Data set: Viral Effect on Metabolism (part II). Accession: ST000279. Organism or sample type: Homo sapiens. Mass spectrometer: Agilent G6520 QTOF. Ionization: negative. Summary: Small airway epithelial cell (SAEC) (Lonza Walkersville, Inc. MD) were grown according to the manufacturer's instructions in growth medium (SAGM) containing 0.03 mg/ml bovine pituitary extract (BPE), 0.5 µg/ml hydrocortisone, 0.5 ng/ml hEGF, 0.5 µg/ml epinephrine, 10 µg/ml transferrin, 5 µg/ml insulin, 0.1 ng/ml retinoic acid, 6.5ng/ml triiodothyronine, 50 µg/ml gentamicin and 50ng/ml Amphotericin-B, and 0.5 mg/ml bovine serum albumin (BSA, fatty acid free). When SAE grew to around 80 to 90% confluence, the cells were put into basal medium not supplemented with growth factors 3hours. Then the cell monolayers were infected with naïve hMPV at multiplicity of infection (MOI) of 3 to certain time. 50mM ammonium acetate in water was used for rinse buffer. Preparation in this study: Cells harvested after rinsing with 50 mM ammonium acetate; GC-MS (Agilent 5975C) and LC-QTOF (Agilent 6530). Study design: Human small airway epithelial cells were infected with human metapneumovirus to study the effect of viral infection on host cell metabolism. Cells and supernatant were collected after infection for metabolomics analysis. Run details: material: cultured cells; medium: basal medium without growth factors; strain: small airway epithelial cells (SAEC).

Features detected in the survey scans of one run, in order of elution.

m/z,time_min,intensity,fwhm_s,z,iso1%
417.269,11.98,1.1e3,31,-,-
317.096,11.98,9.2e2,55,-,-
351.094,11.98,9.1e2,33,-,-
423.100,11.98,7.9e2,11,-,-
248.049,11.99,1.5e3,77,-,-
665.335,11.99,8.8e2,44,-,-
253.219,11.99,8.5e2,12,-,-
225.078,12.01,8.3e2,8,-,-
624.398,12.01,8.2e2,44,-,-
211.065,12.01,7.4e2,10,-,-
365.245,12.03,1.0e3,6,-,-
476.328,12.04,1.1e3,10,-,-
488.275,12.04,9.6e2,42,-,-
159.013,12.04,8.0e2,20,-,-
277.052,12.04,7.6e2,8,-,-
448.265,12.08,1.2e3,11,-,-
444.244,12.08,8.3e2,48,-,-
235.111,12.08,7.8e2,20,-,-
257.046,12.09,1.4e3,36,-,-
198.961,12.09,7.8e2,9,-,-
345.088,12.11,1.6e3,168,-,-
275.106,12.11,1.1e3,9,-,-
325.184,12.11,8.6e2,26,-,-
225.082,12.11,8.6e2,20,-,-
475.297,12.13,1.1e3,27,-,-
60.994,12.13,7.6e2,26,-,-
138.020,12.14,9.0e2,16,-,-
406.248,12.14,7.8e2,16,-,-
564.343,12.14,7.6e2,37,-,-
263.040,12.16,8.4e2,14,-,-
201.025,12.18,1.0e3,66,-,-
529.288,12.18,8.8e2,14,-,-
347.212,12.19,9.9e2,15,-,-
404.227,12.19,9.1e2,8,-,-
316.062,12.23,8.5e2,42,-,-
495.272,12.23,7.9e2,32,-,-
494.967,12.23,7.9e2,22,-,-
488.270,12.24,9.2e2,12,-,-
664.342,12.24,7.5e2,47,-,-
513.287,12.26,1.2e3,8,-,-
417.272,12.26,1.1e3,18,-,-
271.013,12.26,9.5e2,21,-,-
225.078,12.28,9.0e2,15,-,-
156.989,12.28,7.7e2,30,-,-
365.236,12.29,1.1e3,8,-,-
517.281,12.29,1.1e3,19,-,-
446.255,12.29,8.4e2,18,-,-
583.348,12.29,8.3e2,9,-,-
592.326,12.29,7.8e2,27,-,-
450.312,12.29,7.5e2,7,-,-
253.067,12.31,1.2e3,22,-,-
418.252,12.33,1.2e3,51,-,-
471.264,12.33,1.1e3,87,-,-
488.278,12.33,9.2e2,8,-,-
254.029,12.33,8.7e2,18,-,-
538.322,12.34,8.7e2,18,-,-
361.190,12.34,8.2e2,27,-,-
609.351,12.38,1.3e3,18,-,-
463.287,12.38,1.2e3,40,-,-
430.252,12.38,8.3e2,11,-,-
258.924,12.38,8.0e2,8,-,-
501.266,12.38,8.0e2,9,-,-
462.276,12.38,7.4e2,8,-,-
515.291,12.39,1.6e3,87,-,-
408.277,12.39,1.1e3,7,-,-
244.906,12.39,8.8e2,16,-,-
334.144,12.39,8.5e2,37,-,-
502.255,12.39,7.6e2,7,-,-
196.994,12.41,1.2e3,71,-,-
194.938,12.41,1.2e3,14,-,-
262.075,12.41,8.7e2,13,-,-
307.011,12.41,7.4e2,34,-,-
514.297,12.43,1.4e3,89,-,-
599.376,12.43,1.3e3,70,-,-
194.985,12.43,7.8e2,10,-,-
310.877,12.43,7.4e2,5,-,-
662.367,12.44,7.8e2,15,-,-
255.027,12.46,1.3e3,10,-,-
471.269,12.46,1.2e3,6,-,-
205.051,12.48,9.7e2,17,-,-
503.276,12.48,8.5e2,48,-,-
116.998,12.48,8.0e2,32,-,-
291.100,12.49,1.3e3,81,-,-
513.290,12.49,1.2e3,72,-,-
488.277,12.49,1.0e3,7,-,-
244.904,12.49,9.2e2,22,-,-
480.972,12.49,7.8e2,24,-,-
583.350,12.51,1.0e3,33,-,-
472.253,12.53,1.4e3,37,-,-
253.219,12.53,7.7e2,8,-,-
391.246,12.54,1.0e3,25,-,-
255.024,12.56,1.4e3,68,-,-
476.322,12.56,1.1e3,20,-,-
503.273,12.56,8.9e2,10,-,-
475.295,12.58,1.3e3,16,-,-
327.016,12.58,1.2e3,22,-,-
388.138,12.58,8.1e2,5,-,-
432.266,12.59,1.5e3,4,-,-
488.281,12.59,1.4e3,13,-,-
404.232,12.59,9.4e2,18,-,-
